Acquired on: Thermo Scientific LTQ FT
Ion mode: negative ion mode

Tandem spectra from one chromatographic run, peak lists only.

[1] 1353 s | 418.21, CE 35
206.99 8
208.10 17
209.02 6
256.17 8
303.82 8
305.02 20
306.05 7
348.86 100
349.82 16
350.92 60
370.97 5
380.37 5
400.08 9

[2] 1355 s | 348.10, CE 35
206.94 100
208.00 3
290.92 30
303.96 99
305.02 6

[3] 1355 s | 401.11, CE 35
221.00 3
332.91 4
354.97 100
356.17 3

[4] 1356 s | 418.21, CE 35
207.08 11
208.01 21
209.05 8
256.15 10
275.86 4
303.90 5
304.96 22
306.00 7
348.83 100
349.84 20
350.82 58
370.86 6
372.95 5
400.18 12
401.23 4

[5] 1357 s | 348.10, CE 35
206.99 93
208.08 4
290.89 26
304.03 100
305.10 6

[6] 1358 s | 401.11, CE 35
220.97 4
355.06 100

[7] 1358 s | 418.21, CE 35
207.04 9
207.99 14
209.08 7
238.08 3
256.19 7
303.87 6
304.96 26
306.07 4
348.80 100
349.84 16
350.83 59
400.11 15

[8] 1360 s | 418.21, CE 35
207.20 11
208.06 14
209.06 8
256.04 10
276.07 3
280.90 3
304.93 26
306.09 10
348.84 100
349.81 16
350.78 57
400.08 18

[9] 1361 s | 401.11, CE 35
221.01 4
223.09 4
332.83 5
353.77 4
354.95 100
356.10 3

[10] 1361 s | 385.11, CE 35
190.09 4
204.99 42
206.14 5
222.93 100
223.99 13
247.05 49
248.04 6
248.95 3
265.05 44
266.07 8
276.97 5
295.10 50
296.03 6
316.69 5
325.02 31
325.97 4
326.82 7
339.02 4
347.79 29
349.18 4
367.09 6

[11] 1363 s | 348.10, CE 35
206.99 100
208.04 5
290.81 25
303.94 93
304.99 9

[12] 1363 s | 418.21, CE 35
207.05 11
208.01 16
208.97 7
256.16 8
303.10 3
304.19 6
305.10 20
306.07 7
348.82 100
349.77 15
350.83 66
400.24 10
401.06 4

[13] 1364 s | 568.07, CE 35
206.96 19
304.14 15
347.86 100
405.30 5
432.52 3
471.16 4
484.91 4
500.96 3
508.11 6
519.95 6
520.86 9
521.84 8
523.03 4
549.80 4

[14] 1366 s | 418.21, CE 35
206.93 12
208.02 19
208.96 9
256.12 8
304.07 5
305.12 26
306.13 10
348.85 100
349.89 19
350.92 52
370.94 5
400.17 14

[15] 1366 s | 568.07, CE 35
207.02 17
218.86 4
304.10 16
347.82 100
348.84 4
405.21 5
483.70 6
498.70 5
499.75 3
500.69 6
508.94 3
520.24 11
521.14 4
522.05 8
523.09 4
548.38 3

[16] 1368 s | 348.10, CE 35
207.01 97
208.13 3
290.87 27
304.06 100
305.13 5

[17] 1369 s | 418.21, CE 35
206.95 14
207.98 21
209.07 7
256.16 6
275.97 3
304.06 5
305.06 17
306.05 16
348.79 100
349.88 13
350.86 51
370.94 4
372.91 3
400.19 17

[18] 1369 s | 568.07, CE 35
206.99 21
218.92 5
304.07 23
347.83 100
348.92 4
405.03 10
498.63 3
520.26 6
521.02 11
521.86 4
522.75 4

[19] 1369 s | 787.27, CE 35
578.87 100
650.56 5
718.70 6
719.77 8
740.09 24
740.72 80
741.86 7

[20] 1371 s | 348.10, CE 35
206.95 100
208.02 8
278.84 4
290.82 30
304.03 98
305.11 9

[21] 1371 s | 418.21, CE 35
207.04 15
208.06 10
209.03 6
238.22 4
256.15 7
275.89 3
304.14 5
305.17 24
306.00 7
348.80 100
349.87 12
350.83 53
400.12 12

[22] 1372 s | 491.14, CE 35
292.93 100
293.98 9
328.13 10
354.75 5
412.99 6
422.78 6
443.78 4
444.80 40

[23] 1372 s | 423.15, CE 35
156.96 7
173.09 83
174.14 5
220.85 5
247.05 88
248.11 10
249.08 43
267.15 27
286.78 68
352.93 5
354.14 14
354.88 36
355.96 7
361.11 29
362.08 8
362.99 7
375.82 8
378.99 5
386.07 5
387.08 4
405.12 100
406.10 19

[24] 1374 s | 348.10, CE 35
206.92 100
208.01 4
278.82 4
290.93 29
304.04 96
305.15 4

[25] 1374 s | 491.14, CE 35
292.97 100
294.05 10
328.06 7
354.73 4
413.12 5
422.63 4
444.57 45

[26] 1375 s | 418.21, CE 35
207.01 11
208.03 23
209.06 5
256.19 11
257.22 4
275.93 4
304.34 3
305.07 26
306.06 7
333.02 3
348.85 100
350.12 25
350.88 64
400.13 16

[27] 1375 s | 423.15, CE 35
172.95 61
174.12 5
174.93 6
220.91 5
231.00 6
247.01 76
248.37 10
248.98 32
249.90 11
267.00 35
267.89 6
286.85 55
353.65 5
354.96 40
361.05 22
363.14 12
375.38 4
376.98 11
377.89 5
378.97 6
405.08 100
405.99 13

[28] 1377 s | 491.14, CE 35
292.92 100
293.98 6
328.02 4
413.13 5
444.15 6
444.79 41
445.86 3

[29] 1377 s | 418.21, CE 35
180.89 4
206.99 8
207.97 17
208.96 7
256.17 5
303.95 5
305.03 24
306.15 10
348.83 100
349.83 16
350.93 56
400.18 7
400.98 3

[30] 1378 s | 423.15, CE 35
157.07 6
173.05 65
247.12 76
248.82 50
249.95 6
267.10 35
286.95 100
287.77 10
289.13 5
338.54 5
353.82 5
354.85 47
355.70 8
361.16 26
363.11 6
363.96 5
377.11 11
378.30 12
379.09 11
385.08 5
405.19 88
406.21 7

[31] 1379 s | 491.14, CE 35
292.90 100
293.99 10
413.02 4
422.79 4
444.69 36

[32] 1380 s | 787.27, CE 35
578.89 100
720.05 6
739.32 4
739.95 4
740.68 54

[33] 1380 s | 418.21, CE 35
206.92 11
208.11 14
208.97 3
256.09 4
275.95 3
304.07 4
305.06 22
306.06 5
348.80 100
349.97 15
350.93 46
370.88 5
400.22 6

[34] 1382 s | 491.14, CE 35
292.92 100
294.02 6
328.08 4
444.68 41

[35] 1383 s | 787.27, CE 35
417.08 3
578.85 100
718.86 6
740.04 7
740.66 77

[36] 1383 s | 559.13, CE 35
317.10 29
357.22 19
421.88 15
422.76 58
426.95 20
431.10 16
445.02 21
453.09 19
489.34 34
490.45 100
491.69 50
498.14 17
500.57 26
502.01 24
511.20 41
512.05 71
512.88 42
513.94 47
515.12 20
516.17 25
539.26 26
542.02 38

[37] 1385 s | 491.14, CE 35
292.93 100
293.92 7
413.00 4
444.12 4
444.72 32
445.71 3

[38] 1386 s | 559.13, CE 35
197.09 21
395.27 14
422.85 60
444.13 17
445.15 16
455.02 12
474.99 27
489.38 38
490.35 100
491.09 28
500.00 47
500.81 49
501.74 22
511.65 56
512.79 70
514.11 53
523.08 13
524.04 14
525.52 13
529.39 16
540.36 35
541.19 11

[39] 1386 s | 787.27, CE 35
578.90 100
719.05 4
740.17 20
740.82 59

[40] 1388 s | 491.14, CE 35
292.94 100
293.94 6
328.09 4
412.91 5
444.68 41

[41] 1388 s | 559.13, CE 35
241.25 6
299.16 6
308.15 14
356.98 6
387.01 7
402.96 5
406.06 11
422.53 27
428.18 9
429.78 6
490.38 100
491.75 27
493.83 11
499.66 15
500.75 33
509.07 9
509.95 6
511.18 32
512.16 44
513.04 39
513.98 30
539.80 9

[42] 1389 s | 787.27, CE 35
417.00 4
578.35 7
578.97 100
718.92 5
739.65 13
740.70 85
741.75 4

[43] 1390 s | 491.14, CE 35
292.95 100
294.07 7
327.99 7
413.04 4
444.59 43
445.79 6

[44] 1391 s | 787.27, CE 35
578.27 7
578.95 100
703.50 3
718.94 5
719.72 6
740.59 86
741.38 5

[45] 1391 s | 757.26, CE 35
548.79 45
710.14 16
710.79 100

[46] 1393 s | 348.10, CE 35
206.94 98
208.02 3
290.82 25
304.02 100
305.01 8

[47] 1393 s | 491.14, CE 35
292.96 100
294.00 7
328.02 19
354.83 4
413.03 6
421.96 4
422.68 9
444.00 14
444.77 47
445.74 4

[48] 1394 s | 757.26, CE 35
548.83 39
710.67 100

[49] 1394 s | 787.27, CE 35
578.90 100
718.97 6
740.13 16
740.75 60
741.83 3

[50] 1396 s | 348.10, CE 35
207.03 97
208.17 4
278.88 3
290.96 27
304.00 100
305.07 6

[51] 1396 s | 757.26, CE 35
548.99 44
709.02 4
710.11 9
710.73 100

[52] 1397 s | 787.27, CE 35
578.83 100
718.94 5
739.87 9
740.74 63
741.81 3

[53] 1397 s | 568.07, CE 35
207.05 12
304.12 16
347.80 100
348.84 6
405.17 6
432.75 3
498.34 4
500.71 7
520.81 7
521.86 9

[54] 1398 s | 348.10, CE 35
206.98 90
208.13 4
278.95 3
290.90 27
304.05 100
305.18 7

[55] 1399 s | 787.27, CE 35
578.33 7
578.95 100
718.94 10
719.80 4
740.58 98

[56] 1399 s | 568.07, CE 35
207.02 9
303.99 11
347.82 100
348.88 4
405.15 4
498.60 5
520.38 6
521.92 7

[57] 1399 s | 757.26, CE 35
548.94 53
554.39 3
597.13 4
620.56 4
685.14 5
708.79 8
710.15 45
710.89 100
711.99 8
713.07 5
732.61 4
737.75 4
746.36 4
756.95 3

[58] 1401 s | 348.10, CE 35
207.04 97
208.07 3
290.88 28
304.01 100
304.99 6

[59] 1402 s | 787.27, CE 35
578.90 100
718.71 7
719.61 3
739.92 14
740.59 82
741.64 5

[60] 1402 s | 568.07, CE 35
206.97 18
218.77 4
304.27 8
347.83 100
348.78 7
407.14 4
499.29 3
520.75 8
521.79 15
522.88 5
